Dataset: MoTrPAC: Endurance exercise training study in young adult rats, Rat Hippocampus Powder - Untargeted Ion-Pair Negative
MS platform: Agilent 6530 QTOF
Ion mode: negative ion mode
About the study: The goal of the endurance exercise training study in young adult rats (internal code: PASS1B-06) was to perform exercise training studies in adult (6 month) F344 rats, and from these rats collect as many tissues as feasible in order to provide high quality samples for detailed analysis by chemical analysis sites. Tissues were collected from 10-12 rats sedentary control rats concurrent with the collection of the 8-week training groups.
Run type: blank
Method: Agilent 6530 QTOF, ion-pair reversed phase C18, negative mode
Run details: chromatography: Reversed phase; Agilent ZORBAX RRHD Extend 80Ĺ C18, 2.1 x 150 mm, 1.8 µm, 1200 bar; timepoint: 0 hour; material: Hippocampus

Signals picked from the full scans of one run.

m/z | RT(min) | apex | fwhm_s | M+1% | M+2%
612.911 | 3.58 | 7.8e2 | 16 | - | -
624.959 | 3.58 | 7.3e2 | 7 | - | -
613.917 | 3.58 | 6.3e2 | 12 | - | -
658.943 | 3.60 | 1.0e3 | 6 | - | -
572.944 | 3.60 | 6.6e2 | 30 | - | -
201.958 | 3.60 | 6.4e2 | 14 | - | -
574.941 | 3.62 | 1.0e3 | 7 | - | -
749.857 | 3.62 | 7.9e2 | 7 | - | -
476.966 | 3.62 | 7.3e2 | 13 | - | -
823.835 | 3.62 | 6.8e2 | 8 | - | -
59.015 | 3.62 | 6.7e2 | 8 | - | -
748.845 | 3.62 | 6.3e2 | 8 | - | -
600.957 | 3.62 | 6.3e2 | 12 | - | -
299.007 | 3.63 | 1.1e3 | 16 | - | -
656.947 | 3.63 | 1.0e3 | 7 | - | -
576.942 | 3.65 | 1.4e3 | 11 | - | -
118.925 | 3.65 | 1.1e3 | 27 | - | -
734.929 | 3.65 | 9.4e2 | 8 | - | -
623.879 | 3.65 | 7.6e2 | 10 | - | -
531.920 | 3.65 | 7.4e2 | 20 | - | -
550.954 | 3.65 | 6.4e2 | 29 | - | -
141.017 | 3.66 | 1.1e3 | 14 | - | -
616.932 | 3.66 | 1.0e3 | 5 | - | -
714.956 | 3.66 | 1.0e3 | 45 | - | -
622.973 | 3.66 | 7.8e2 | 27 | - | -
199.852 | 3.68 | 8.9e2 | 17 | - | -
774.912 | 3.68 | 8.0e2 | 11 | - | -
117.929 | 3.68 | 7.3e2 | 10 | - | -
550.889 | 3.68 | 6.9e2 | 6 | - | -
732.940 | 3.70 | 6.2e2 | 6 | - | -
674.938 | 3.75 | 9.3e2 | 23 | - | -
745.866 | 3.75 | 6.5e2 | 8 | - | -
476.962 | 3.75 | 6.1e2 | 11 | - | -
558.963 | 3.76 | 1.1e3 | 22 | - | -
590.867 | 3.78 | 9.3e2 | 17 | - | -
736.927 | 3.78 | 6.3e2 | 10 | - | -
572.941 | 3.80 | 1.0e3 | 18 | - | -
618.925 | 3.80 | 8.6e2 | 41 | - | -
658.928 | 3.80 | 6.7e2 | 7 | - | -
522.971 | 3.80 | 6.5e2 | 9 | - | -
614.924 | 3.81 | 9.6e2 | 10 | - | -
656.947 | 3.81 | 9.5e2 | 9 | - | -
1040.040 | 3.81 | 8.1e2 | 20 | - | -
580.986 | 3.83 | 1.6e3 | 24 | - | -
201.957 | 3.83 | 8.8e2 | 16 | - | -
676.916 | 3.83 | 7.4e2 | 8 | - | -
553.939 | 3.83 | 7.3e2 | 23 | - | -
712.876 | 3.83 | 7.0e2 | 9 | - | -
834.900 | 3.83 | 6.9e2 | 8 | - | -
1033.988 | 3.83 | 6.5e2 | 10 | - | -
134.895 | 3.85 | 1.4e3 | 41 | - | -
616.918 | 3.85 | 1.3e3 | 14 | - | -
550.885 | 3.85 | 7.7e2 | 15 | - | -
696.915 | 3.85 | 7.6e2 | 11 | - | -
707.877 | 3.85 | 7.1e2 | 12 | - | -
589.870 | 3.85 | 6.4e2 | 12 | - | -
622.978 | 3.85 | 6.3e2 | 8 | - | -
558.956 | 3.86 | 1.1e3 | 7 | - | -
702.923 | 3.86 | 6.8e2 | 19 | - | -
674.860 | 3.86 | 6.7e2 | 7 | - | -
720.973 | 3.90 | 7.7e2 | 27 | - | -
955.971 | 3.91 | 1.1e3 | 25 | - | -
632.878 | 3.91 | 9.0e2 | 7 | - | -
751.859 | 3.91 | 7.3e2 | 12 | - | -
531.914 | 3.91 | 6.4e2 | 6 | - | -
136.892 | 3.93 | 1.1e3 | 17 | - | -
600.959 | 3.93 | 7.8e2 | 7 | - | -
818.914 | 3.93 | 7.7e2 | 10 | - | -
982.021 | 3.95 | 8.5e2 | 85 | - | -
694.906 | 3.95 | 7.8e2 | 18 | - | -
736.906 | 3.95 | 7.2e2 | 10 | - | -
141.017 | 3.96 | 1.1e3 | 13 | - | -
658.942 | 3.96 | 1.1e3 | 19 | - | -
656.832 | 3.96 | 8.0e2 | 7 | - | -
633.951 | 3.96 | 7.0e2 | 14 | - | -
525.899 | 3.96 | 6.2e2 | 20 | - | -
656.957 | 3.98 | 1.1e3 | 9 | - | -
616.928 | 3.98 | 1.0e3 | 13 | - | -
700.930 | 3.98 | 8.8e2 | 51 | - | -
578.929 | 3.98 | 7.5e2 | 39 | - | -
692.914 | 4.00 | 1.1e3 | 28 | - | -
653.913 | 4.00 | 7.1e2 | 16 | - | -
794.885 | 4.01 | 6.4e2 | 9 | - | -
523.908 | 4.01 | 6.2e2 | 14 | - | -
598.956 | 4.03 | 1.6e3 | 30 | - | -
734.923 | 4.03 | 1.0e3 | 20 | - | -
756.943 | 4.03 | 9.0e2 | 21 | - | -
562.983 | 4.03 | 7.9e2 | 12 | - | -
608.910 | 4.03 | 7.7e2 | 19 | - | -
654.831 | 4.03 | 7.7e2 | 7 | - | -
771.908 | 4.03 | 7.7e2 | 10 | - | -
118.925 | 4.05 | 1.6e3 | 7 | - | -
665.853 | 4.05 | 1.0e3 | 24 | - | -
705.891 | 4.05 | 6.8e2 | 10 | - | -
558.965 | 4.06 | 1.3e3 | 7 | - | -
711.925 | 4.06 | 9.9e2 | 22 | - | -
707.883 | 4.06 | 7.3e2 | 7 | - | -
798.927 | 4.06 | 6.9e2 | 8 | - | -
592.939 | 4.08 | 1.1e3 | 39 | - | -
587.005 | 4.08 | 8.4e2 | 8 | - | -
